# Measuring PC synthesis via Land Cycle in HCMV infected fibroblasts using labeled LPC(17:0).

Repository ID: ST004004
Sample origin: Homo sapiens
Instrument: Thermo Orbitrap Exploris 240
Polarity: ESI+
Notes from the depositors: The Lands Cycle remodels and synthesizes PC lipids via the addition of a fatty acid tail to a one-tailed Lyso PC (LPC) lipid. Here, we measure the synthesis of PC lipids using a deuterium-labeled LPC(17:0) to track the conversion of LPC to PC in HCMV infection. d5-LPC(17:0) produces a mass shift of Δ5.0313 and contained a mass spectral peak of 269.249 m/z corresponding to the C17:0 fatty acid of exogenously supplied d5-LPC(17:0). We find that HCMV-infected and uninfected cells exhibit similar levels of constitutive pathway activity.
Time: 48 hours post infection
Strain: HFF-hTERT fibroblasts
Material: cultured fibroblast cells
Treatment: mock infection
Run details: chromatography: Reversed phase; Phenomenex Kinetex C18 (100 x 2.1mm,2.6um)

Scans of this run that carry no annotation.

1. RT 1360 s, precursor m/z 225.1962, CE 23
mz, norm. int.
225.196, 999
93.992, 85
152.112, 82

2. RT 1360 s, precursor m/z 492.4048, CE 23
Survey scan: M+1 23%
mz, norm. int.
202.078, 999
203.081, 203
77.932, 197
366.901, 189
247.940, 186
364.908, 175
446.482, 162

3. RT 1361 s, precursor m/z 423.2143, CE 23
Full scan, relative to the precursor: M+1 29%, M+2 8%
mz, norm. int.
423.214, 999
202.078, 228
228.961, 73
228.972, 57
80.997, 46
203.081, 45
141.076, 45
193.925, 44
188.151, 41

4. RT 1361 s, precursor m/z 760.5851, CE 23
mz, norm. int.
299.061, 999
202.077, 672
184.073, 669
300.062, 445
505.107, 430
429.090, 407
301.060, 399
281.052, 353
355.071, 342
283.047, 333

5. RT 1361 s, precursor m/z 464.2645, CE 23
mz, norm. int.
202.078, 999
228.967, 314
182.796, 177
220.172, 176
144.147, 164
85.061, 159
122.095, 154

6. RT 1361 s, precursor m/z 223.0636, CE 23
mz, norm. int.
223.064, 999
202.077, 729
66.618, 157
69.176, 153
58.714, 141
52.368, 138
60.620, 137
55.792, 134
129.336, 132

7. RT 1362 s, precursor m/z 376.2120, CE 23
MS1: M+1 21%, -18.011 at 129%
mz, norm. int.
202.078, 999
88.978, 268
239.930, 185
62.960, 165
60.932, 163
74.939, 145
208.792, 135

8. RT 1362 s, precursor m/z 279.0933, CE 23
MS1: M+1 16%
mz, norm. int.
279.093, 999
202.078, 303
203.081, 93
101.069, 63
160.976, 53
234.074, 52
102.919, 51
53.068, 50
238.961, 47
108.004, 46

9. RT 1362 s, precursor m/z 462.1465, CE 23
mz, norm. int.
202.077, 999
369.944, 175
255.136, 174
135.989, 160
52.038, 148
51.007, 147
109.871, 144
236.896, 137

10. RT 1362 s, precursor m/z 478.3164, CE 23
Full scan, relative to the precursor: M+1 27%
mz, norm. int.
202.078, 999
61.050, 167
367.889, 158
216.144, 147

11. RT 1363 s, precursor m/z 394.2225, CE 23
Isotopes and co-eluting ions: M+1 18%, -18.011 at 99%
mz, norm. int.
202.089, 999
228.967, 807
250.232, 534
80.892, 519
86.989, 479
301.269, 463

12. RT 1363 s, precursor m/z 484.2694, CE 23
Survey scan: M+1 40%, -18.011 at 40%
mz, norm. int.
484.274, 999
228.963, 283
94.943, 266
134.904, 235
420.353, 227
186.864, 221
331.652, 220
346.374, 219
106.916, 209
220.260, 203

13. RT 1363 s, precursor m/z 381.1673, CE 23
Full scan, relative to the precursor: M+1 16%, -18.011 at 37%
mz, norm. int.
381.167, 999
202.089, 80
344.956, 48
65.967, 46
56.000, 42
350.160, 42
310.320, 41
83.871, 38

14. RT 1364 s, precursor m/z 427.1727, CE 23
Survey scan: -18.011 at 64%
mz, norm. int.
427.174, 999
228.966, 285
83.015, 177
105.000, 163
335.740, 160
63.960, 153
69.058, 145

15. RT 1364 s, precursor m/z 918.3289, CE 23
mz, norm. int.
154.886, 999
544.323, 898
394.315, 805
259.300, 799
648.532, 793
436.317, 775

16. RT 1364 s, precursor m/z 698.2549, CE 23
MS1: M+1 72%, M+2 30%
mz, norm. int.
228.961, 999
88.978, 916
221.085, 774
295.103, 753
154.104, 699
93.870, 681
331.300, 653
206.043, 645
157.958, 624
77.103, 601

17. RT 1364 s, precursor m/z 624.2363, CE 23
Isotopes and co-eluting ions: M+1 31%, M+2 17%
mz, norm. int.
228.964, 999
202.089, 718
554.646, 400
69.067, 395
426.162, 392
559.612, 384
585.308, 380
145.153, 359
108.071, 342
135.959, 340

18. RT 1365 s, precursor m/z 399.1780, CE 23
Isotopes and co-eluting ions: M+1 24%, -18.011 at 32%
mz, norm. int.
399.178, 999
202.066, 26
228.969, 19
277.790, 15
318.673, 15
207.132, 14
84.084, 13

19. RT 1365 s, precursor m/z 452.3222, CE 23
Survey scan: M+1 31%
mz, norm. int.
57.832, 999
80.237, 983
77.662, 916
69.758, 850
172.700, 838
83.748, 826
107.428, 798
129.464, 795
159.848, 784
222.680, 782

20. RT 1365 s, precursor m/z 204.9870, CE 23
mz, norm. int.
204.987, 999
88.978, 191
186.231, 183
129.069, 165
104.992, 163

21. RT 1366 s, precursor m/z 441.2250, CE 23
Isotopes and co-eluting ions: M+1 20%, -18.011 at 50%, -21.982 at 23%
mz, norm. int.
441.224, 999
66.010, 28
270.312, 24
206.962, 23
91.003, 21

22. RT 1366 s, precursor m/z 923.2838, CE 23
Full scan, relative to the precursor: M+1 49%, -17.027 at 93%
mz, norm. int.
923.283, 999
202.089, 98
418.193, 65
666.850, 64
227.791, 61
798.495, 61

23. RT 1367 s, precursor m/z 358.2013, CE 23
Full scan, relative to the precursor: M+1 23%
mz, norm. int.
228.969, 999
358.199, 772
196.052, 679
65.089, 664

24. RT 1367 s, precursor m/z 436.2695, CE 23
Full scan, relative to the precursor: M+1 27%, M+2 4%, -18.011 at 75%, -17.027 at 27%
mz, norm. int.
202.089, 999
88.979, 663
93.089, 658
159.975, 641
98.976, 631
197.244, 626
205.112, 599
120.871, 589
346.429, 586

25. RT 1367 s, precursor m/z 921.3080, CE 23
mz, norm. int.
464.733, 999
352.797, 977
152.017, 943
757.948, 937
554.882, 926
474.490, 875

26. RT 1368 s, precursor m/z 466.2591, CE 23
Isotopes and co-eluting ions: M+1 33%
mz, norm. int.
114.066, 999
211.238, 976
178.881, 963
88.978, 960
392.279, 861

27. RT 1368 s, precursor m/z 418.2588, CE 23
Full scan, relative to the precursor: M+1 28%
mz, norm. int.
329.177, 999
78.008, 994
371.178, 939
295.074, 891

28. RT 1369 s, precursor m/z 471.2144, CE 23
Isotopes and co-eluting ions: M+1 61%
mz, norm. int.
471.213, 999
202.066, 318
272.797, 157
119.899, 153
193.976, 147
193.991, 144
193.964, 142
68.926, 140
227.100, 136
209.041, 133

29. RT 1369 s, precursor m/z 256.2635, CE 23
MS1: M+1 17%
mz, norm. int.
256.263, 999

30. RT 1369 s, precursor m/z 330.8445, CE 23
mz, norm. int.
50.842, 999
138.335, 965
112.406, 930
129.475, 928
147.673, 926
128.025, 914
71.088, 891
98.262, 890
53.336, 868
75.889, 854

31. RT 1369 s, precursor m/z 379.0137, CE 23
mz, norm. int.
81.642, 999
294.578, 958
159.561, 923
65.910, 910
50.739, 857
67.945, 846
52.306, 819
68.873, 815

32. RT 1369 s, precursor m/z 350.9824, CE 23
mz, norm. int.
202.089, 999
228.971, 930
156.111, 657
79.059, 638
163.075, 601
275.314, 567

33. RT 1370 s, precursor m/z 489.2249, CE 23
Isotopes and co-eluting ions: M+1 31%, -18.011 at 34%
mz, norm. int.
489.224, 999
202.066, 80
418.995, 70
228.973, 58
228.961, 53
356.971, 52
235.178, 48
71.979, 48
394.766, 46
180.042, 46

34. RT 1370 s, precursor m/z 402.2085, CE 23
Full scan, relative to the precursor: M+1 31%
mz, norm. int.
169.948, 999
125.616, 912
137.190, 908
173.468, 884
58.615, 855
148.878, 837
60.479, 836
93.038, 808
86.168, 756

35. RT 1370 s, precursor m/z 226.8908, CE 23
mz, norm. int.
135.081, 999
224.139, 761
88.053, 744
63.090, 741
115.067, 713

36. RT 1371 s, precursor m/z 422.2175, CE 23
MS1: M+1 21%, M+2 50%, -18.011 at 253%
mz, norm. int.
228.966, 999
90.866, 902
400.358, 740
98.094, 735
87.941, 686
325.876, 653
52.900, 648

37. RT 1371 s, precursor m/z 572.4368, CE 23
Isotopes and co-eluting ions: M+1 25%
mz, norm. int.
164.921, 999
88.978, 897
203.980, 886
361.761, 837
413.329, 833
553.637, 818
115.149, 792
65.999, 789
204.159, 778

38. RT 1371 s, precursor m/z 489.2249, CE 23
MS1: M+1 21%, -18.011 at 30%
mz, norm. int.
202.089, 999
153.110, 729
77.973, 682
333.066, 638
259.305, 582
137.924, 573
66.898, 566
132.053, 563
242.025, 561
117.847, 511

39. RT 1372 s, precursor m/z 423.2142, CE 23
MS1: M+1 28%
mz, norm. int.
423.214, 999
202.089, 97
97.057, 54
246.222, 54
85.868, 53
228.964, 52
191.043, 51

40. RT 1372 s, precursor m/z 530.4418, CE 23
mz, norm. int.
490.980, 999
269.112, 996
215.036, 923
88.978, 879
179.003, 837
203.941, 818
104.905, 775

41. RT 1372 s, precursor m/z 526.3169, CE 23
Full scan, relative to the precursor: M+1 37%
mz, norm. int.
358.293, 999
280.829, 949
90.979, 916
349.105, 898
64.000, 879
337.661, 848

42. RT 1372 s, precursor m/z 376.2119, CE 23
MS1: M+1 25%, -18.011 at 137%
mz, norm. int.
88.978, 999
111.035, 757
341.704, 709
365.345, 709
85.928, 680
123.928, 653
50.027, 645
151.867, 643

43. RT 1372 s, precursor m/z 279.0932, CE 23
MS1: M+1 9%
mz, norm. int.
279.093, 999
57.087, 61
72.949, 48
228.970, 46
262.106, 43
172.039, 40
52.938, 39

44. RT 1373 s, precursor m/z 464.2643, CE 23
mz, norm. int.
400.951, 999
248.255, 938
80.083, 933
97.013, 911

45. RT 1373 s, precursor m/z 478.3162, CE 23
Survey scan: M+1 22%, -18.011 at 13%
mz, norm. int.
228.964, 999
370.003, 776
282.323, 738
80.093, 729

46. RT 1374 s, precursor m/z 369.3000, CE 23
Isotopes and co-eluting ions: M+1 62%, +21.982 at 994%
mz, norm. int.
369.300, 999
127.112, 193
57.070, 99
281.052, 67
299.062, 64
74.084, 58
360.214, 56
293.715, 56
225.185, 55
164.922, 54

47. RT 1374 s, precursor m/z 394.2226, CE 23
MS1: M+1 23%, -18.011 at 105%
mz, norm. int.
228.962, 999
262.052, 967
63.029, 903
106.981, 898
383.453, 898
302.130, 883
337.281, 877
207.170, 856
242.224, 810

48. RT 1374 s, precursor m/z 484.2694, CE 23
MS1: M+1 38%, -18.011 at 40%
mz, norm. int.
484.275, 999
228.966, 290
435.889, 287
437.088, 260
467.544, 250
448.774, 247
138.869, 243
482.509, 236
110.064, 234
58.055, 234

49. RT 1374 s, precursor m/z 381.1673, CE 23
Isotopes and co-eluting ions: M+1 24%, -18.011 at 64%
mz, norm. int.
381.167, 999
89.101, 48
148.065, 45
329.010, 41

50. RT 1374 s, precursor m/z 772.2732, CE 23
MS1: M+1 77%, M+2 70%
mz, norm. int.
202.089, 999
505.361, 830
662.395, 755
329.970, 725
581.605, 714
491.132, 685
123.060, 681
248.869, 664
743.913, 660
189.922, 626

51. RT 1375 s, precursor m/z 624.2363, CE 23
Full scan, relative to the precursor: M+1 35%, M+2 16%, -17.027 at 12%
mz, norm. int.
228.967, 999
202.089, 751
392.265, 502
88.978, 495
69.975, 420
489.520, 401
228.029, 372

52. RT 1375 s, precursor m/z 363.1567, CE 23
mz, norm. int.
363.157, 999
260.060, 179
263.772, 175
291.104, 161
219.880, 151
146.087, 150
337.300, 149
98.899, 138

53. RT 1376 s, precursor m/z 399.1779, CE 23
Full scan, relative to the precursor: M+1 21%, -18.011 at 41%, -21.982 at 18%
mz, norm. int.
399.178, 999
228.968, 24
187.358, 19
338.473, 16
371.545, 16
90.115, 16
67.654, 14
64.408, 14
246.452, 14
135.768, 14

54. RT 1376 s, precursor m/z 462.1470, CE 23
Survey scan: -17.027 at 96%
mz, norm. int.
436.184, 999
407.201, 917
94.096, 881
225.148, 850
393.992, 793
124.002, 764

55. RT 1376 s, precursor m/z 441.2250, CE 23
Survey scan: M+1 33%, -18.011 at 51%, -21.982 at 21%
mz, norm. int.
441.225, 999
202.077, 139
259.856, 32
153.095, 29
255.120, 29
134.990, 28
210.135, 27
68.071, 26
164.009, 26
290.824, 24

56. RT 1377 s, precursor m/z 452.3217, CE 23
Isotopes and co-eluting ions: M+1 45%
mz, norm. int.
202.078, 999
120.076, 234
106.877, 232
123.886, 215
56.939, 201

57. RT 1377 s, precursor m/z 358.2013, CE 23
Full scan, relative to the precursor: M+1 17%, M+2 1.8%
mz, norm. int.
202.078, 999
228.963, 183
269.224, 136
329.139, 131
137.040, 131
139.876, 130
51.954, 125
90.862, 125

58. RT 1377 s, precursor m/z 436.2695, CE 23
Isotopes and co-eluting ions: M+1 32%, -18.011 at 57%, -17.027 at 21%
mz, norm. int.
202.078, 999
112.783, 175
123.366, 165
228.507, 155
96.281, 152
158.625, 152
171.999, 150
203.083, 146
197.288, 140
329.641, 139

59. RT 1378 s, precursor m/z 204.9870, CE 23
mz, norm. int.
204.987, 999
202.078, 844
88.978, 283
161.045, 146

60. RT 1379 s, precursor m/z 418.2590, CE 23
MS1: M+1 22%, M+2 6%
mz, norm. int.
341.019, 999
331.171, 990
394.961, 954
111.971, 949
398.730, 891

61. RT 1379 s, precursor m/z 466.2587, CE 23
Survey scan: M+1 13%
mz, norm. int.
228.963, 999
213.817, 345
168.855, 337
68.075, 334

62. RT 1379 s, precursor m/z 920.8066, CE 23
mz, norm. int.
280.879, 999
614.396, 928
332.173, 926
778.059, 868
561.364, 858
197.995, 849
320.946, 806

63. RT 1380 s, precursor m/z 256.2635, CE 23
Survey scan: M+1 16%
mz, norm. int.
256.263, 999
63.997, 5

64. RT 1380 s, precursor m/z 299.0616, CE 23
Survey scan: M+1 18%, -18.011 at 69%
mz, norm. int.
225.127, 999
168.922, 441
239.727, 433
53.031, 399

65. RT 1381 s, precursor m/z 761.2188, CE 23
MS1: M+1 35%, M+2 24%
mz, norm. int.
184.073, 999
299.062, 622
300.062, 608
228.961, 489
506.105, 445
417.036, 399
301.060, 346
241.915, 318

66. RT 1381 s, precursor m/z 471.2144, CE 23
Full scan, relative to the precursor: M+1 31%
mz, norm. int.
471.214, 999
247.868, 153
294.290, 147
106.147, 146
198.191, 140
120.960, 129

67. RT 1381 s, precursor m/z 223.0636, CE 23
mz, norm. int.
223.064, 999
53.866, 240
88.671, 236
69.373, 235
101.195, 235
62.853, 210

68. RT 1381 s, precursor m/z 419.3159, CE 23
mz, norm. int.
350.701, 999
382.222, 968
308.337, 940
253.915, 812
193.827, 799
165.896, 783
200.012, 766
178.859, 750

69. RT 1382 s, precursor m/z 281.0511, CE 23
mz, norm. int.
281.052, 999
275.897, 519
231.949, 466
111.919, 445

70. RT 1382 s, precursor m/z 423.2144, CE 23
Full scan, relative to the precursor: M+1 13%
mz, norm. int.
423.213, 999
363.790, 147
202.089, 86
381.799, 63
144.188, 54
263.088, 53
418.960, 46
129.119, 45
127.891, 41

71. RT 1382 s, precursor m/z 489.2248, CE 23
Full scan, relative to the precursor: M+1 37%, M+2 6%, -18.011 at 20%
mz, norm. int.
489.225, 999
465.037, 52
157.949, 46
391.147, 45
121.881, 44

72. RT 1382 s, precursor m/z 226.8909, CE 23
mz, norm. int.
226.891, 999
202.089, 851
133.902, 587
209.096, 445

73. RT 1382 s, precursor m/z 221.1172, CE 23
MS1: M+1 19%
mz, norm. int.
221.117, 999
90.977, 183
122.047, 61
76.917, 52

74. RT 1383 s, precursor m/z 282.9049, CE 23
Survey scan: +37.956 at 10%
mz, norm. int.
258.747, 999
83.033, 954
64.063, 953
60.028, 905
181.902, 849

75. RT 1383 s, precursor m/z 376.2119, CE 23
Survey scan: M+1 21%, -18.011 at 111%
mz, norm. int.
88.978, 999
359.432, 715
104.651, 683
108.662, 678
62.363, 644
104.612, 637
216.486, 634
71.788, 605
94.918, 583
67.709, 574

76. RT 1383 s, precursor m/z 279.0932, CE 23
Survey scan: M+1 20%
mz, norm. int.
279.093, 999
122.511, 50
174.907, 46
82.572, 43
140.180, 38

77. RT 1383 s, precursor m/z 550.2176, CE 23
mz, norm. int.
202.089, 999
145.098, 725
475.527, 593
239.986, 562

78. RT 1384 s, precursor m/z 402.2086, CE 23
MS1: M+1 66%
mz, norm. int.
202.089, 999
332.175, 720
228.966, 616
357.206, 470
272.009, 454
130.858, 448

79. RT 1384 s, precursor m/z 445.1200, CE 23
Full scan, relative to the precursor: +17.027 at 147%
mz, norm. int.
438.721, 999
228.972, 974
429.373, 908
74.014, 881
303.779, 870
213.053, 814
88.978, 722

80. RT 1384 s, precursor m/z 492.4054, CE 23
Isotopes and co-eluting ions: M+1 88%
mz, norm. int.
202.089, 999
200.875, 492
403.140, 482
418.288, 474
71.094, 473
162.942, 473
63.051, 467

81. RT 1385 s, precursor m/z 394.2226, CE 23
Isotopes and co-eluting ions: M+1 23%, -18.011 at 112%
mz, norm. int.
202.066, 999
202.089, 975
228.970, 593
343.138, 559
314.298, 517
332.745, 484

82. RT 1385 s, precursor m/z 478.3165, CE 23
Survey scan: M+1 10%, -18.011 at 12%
mz, norm. int.
271.272, 999
56.181, 785
55.874, 759
76.408, 748
166.707, 747
115.667, 745
105.573, 745
110.282, 736
111.043, 729
97.630, 689

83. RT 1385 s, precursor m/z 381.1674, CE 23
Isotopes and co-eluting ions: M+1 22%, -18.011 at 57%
mz, norm. int.
381.167, 999
202.089, 101
228.973, 80
228.961, 78
272.790, 56
114.849, 51

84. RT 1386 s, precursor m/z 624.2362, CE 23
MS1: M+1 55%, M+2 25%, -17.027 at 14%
mz, norm. int.
202.089, 999
86.041, 554
88.978, 493
70.962, 450

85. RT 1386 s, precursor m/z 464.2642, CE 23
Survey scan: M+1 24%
mz, norm. int.
202.089, 999
388.877, 587
427.089, 537
76.874, 526
266.097, 485
228.966, 480
78.914, 430

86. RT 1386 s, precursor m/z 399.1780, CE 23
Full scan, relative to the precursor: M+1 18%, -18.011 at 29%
mz, norm. int.
399.178, 999
228.971, 20
239.252, 18
152.001, 17
188.068, 16

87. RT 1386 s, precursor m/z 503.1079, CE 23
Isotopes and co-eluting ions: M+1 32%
mz, norm. int.
415.038, 999
299.062, 812
167.056, 481
149.044, 374
281.051, 373
466.841, 290
261.937, 288
364.942, 282

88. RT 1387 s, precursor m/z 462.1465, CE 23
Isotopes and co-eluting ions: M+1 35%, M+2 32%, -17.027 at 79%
mz, norm. int.
228.963, 999
246.134, 807
76.957, 762
267.209, 743
72.881, 729

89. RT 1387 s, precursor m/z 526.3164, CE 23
mz, norm. int.
202.089, 999
202.066, 824
62.036, 533
364.827, 515
405.663, 507
216.900, 501

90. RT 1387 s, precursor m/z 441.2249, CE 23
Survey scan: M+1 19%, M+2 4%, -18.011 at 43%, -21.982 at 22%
mz, norm. int.
441.224, 999
202.089, 59
230.737, 35
90.898, 33
161.809, 32

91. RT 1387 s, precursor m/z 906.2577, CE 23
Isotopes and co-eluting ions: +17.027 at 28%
mz, norm. int.
355.071, 999
429.089, 860
281.052, 380
368.746, 360
640.859, 336
356.793, 313
166.865, 311
100.865, 277

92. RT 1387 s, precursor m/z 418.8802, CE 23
mz, norm. int.
202.089, 999
139.100, 573
273.181, 538
162.841, 533
259.255, 517
86.988, 462

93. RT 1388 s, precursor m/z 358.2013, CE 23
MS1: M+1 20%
mz, norm. int.
202.089, 999
283.049, 581
212.213, 552
175.881, 544

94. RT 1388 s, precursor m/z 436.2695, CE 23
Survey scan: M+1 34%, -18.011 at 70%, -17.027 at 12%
mz, norm. int.
228.968, 999
282.852, 564
232.998, 535
57.057, 532
282.281, 528
246.224, 515

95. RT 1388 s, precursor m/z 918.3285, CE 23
mz, norm. int.
228.968, 999
202.089, 905
261.092, 492
207.016, 440
340.000, 436

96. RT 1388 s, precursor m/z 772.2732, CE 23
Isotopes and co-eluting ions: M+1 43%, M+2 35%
mz, norm. int.
202.089, 999
109.965, 804
135.979, 736
90.976, 730
156.017, 648
536.690, 648
88.979, 647
380.661, 636
310.757, 636
92.041, 627

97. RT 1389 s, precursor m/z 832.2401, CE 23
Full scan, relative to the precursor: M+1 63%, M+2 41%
mz, norm. int.
355.070, 999
299.062, 385
281.052, 221
429.087, 191
202.089, 156
221.085, 156
415.039, 131
503.107, 121
107.967, 101
239.095, 98

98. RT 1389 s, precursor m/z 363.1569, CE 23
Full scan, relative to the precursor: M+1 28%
mz, norm. int.
363.156, 999
233.055, 196
243.161, 125
344.318, 119
195.070, 116
81.873, 113
206.996, 111
96.051, 109
88.978, 103

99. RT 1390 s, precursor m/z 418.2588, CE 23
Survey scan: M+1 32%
mz, norm. int.
407.275, 999
180.992, 791
87.972, 786
122.166, 785
64.019, 767

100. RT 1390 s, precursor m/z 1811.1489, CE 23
mz, norm. int.
331.490, 999
862.293, 956
1066.444, 903
211.693, 899
329.142, 839
239.535, 829
1228.257, 815
1030.711, 803
205.273, 791
159.276, 773

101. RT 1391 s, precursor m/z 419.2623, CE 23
mz, norm. int.
67.005, 999
302.805, 990
399.302, 874
56.050, 812

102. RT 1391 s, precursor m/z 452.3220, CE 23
mz, norm. int.
395.273, 999
310.035, 657
104.912, 633
98.066, 631

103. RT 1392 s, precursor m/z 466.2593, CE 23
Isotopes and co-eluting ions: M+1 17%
mz, norm. int.
202.059, 999
91.045, 822
430.982, 798
351.046, 765

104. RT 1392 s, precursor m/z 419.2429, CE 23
mz, norm. int.
202.078, 999
355.208, 214
119.891, 204
256.905, 197
88.978, 194
282.905, 192
255.785, 190
108.877, 173
192.974, 169
228.854, 168

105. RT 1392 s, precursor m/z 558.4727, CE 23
mz, norm. int.
202.078, 999
228.963, 251
113.975, 216
499.989, 204
182.814, 193
136.921, 191
164.821, 181

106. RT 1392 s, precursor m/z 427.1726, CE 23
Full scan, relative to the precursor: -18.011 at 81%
mz, norm. int.
202.078, 999
427.172, 763
82.933, 190
103.983, 155
372.127, 154
214.868, 144

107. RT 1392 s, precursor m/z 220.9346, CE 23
mz, norm. int.
202.078, 999
90.977, 960
131.929, 205
83.014, 186
160.188, 186

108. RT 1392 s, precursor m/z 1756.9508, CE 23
mz, norm. int.
202.078, 999
315.498, 222
292.560, 199
574.171, 194
764.643, 191
214.809, 190
158.956, 190
498.725, 185
684.000, 184
937.122, 178

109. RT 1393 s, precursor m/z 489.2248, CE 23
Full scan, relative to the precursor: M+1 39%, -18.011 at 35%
mz, norm. int.
489.226, 999
202.078, 316
61.514, 60
53.143, 55
129.262, 54
143.101, 53
53.625, 52

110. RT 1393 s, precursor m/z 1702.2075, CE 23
mz, norm. int.
202.078, 999
177.566, 209
164.660, 202
261.180, 187
918.361, 185
655.566, 183
168.185, 179
366.487, 175
308.750, 172
221.339, 166

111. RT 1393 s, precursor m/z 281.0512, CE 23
mz, norm. int.
202.078, 999
281.052, 435
83.934, 209
56.045, 195
66.937, 173

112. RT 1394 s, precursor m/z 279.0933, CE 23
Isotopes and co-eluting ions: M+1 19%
mz, norm. int.
279.093, 999
202.077, 243
56.994, 42
184.169, 41
237.163, 41

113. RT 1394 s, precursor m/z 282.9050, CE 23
mz, norm. int.
202.078, 999
100.066, 139
97.857, 138
51.012, 114

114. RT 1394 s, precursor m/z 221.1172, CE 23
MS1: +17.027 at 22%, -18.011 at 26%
mz, norm. int.
221.117, 999
202.078, 362
90.977, 290
196.206, 80
75.110, 75
137.015, 74
102.018, 70
62.073, 69
161.878, 67

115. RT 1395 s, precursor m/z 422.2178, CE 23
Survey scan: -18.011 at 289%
mz, norm. int.
228.966, 999
63.039, 241
194.911, 236
384.256, 232
69.998, 226
99.892, 215
64.883, 208
232.114, 202

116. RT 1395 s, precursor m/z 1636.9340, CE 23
mz, norm. int.
1214.232, 999
928.063, 985
264.984, 959
1036.071, 950
1413.674, 927
591.202, 916
587.455, 908
379.202, 894
471.038, 882
455.994, 841

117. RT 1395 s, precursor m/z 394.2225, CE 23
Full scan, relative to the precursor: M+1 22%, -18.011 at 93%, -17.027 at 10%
mz, norm. int.
240.956, 999
343.152, 871
392.160, 829
52.076, 770
374.131, 729

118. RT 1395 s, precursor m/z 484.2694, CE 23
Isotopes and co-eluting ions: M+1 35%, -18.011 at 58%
mz, norm. int.
484.274, 999
172.108, 481
228.968, 479
155.024, 425
270.245, 422
303.129, 420
79.068, 417
427.327, 404
81.012, 388
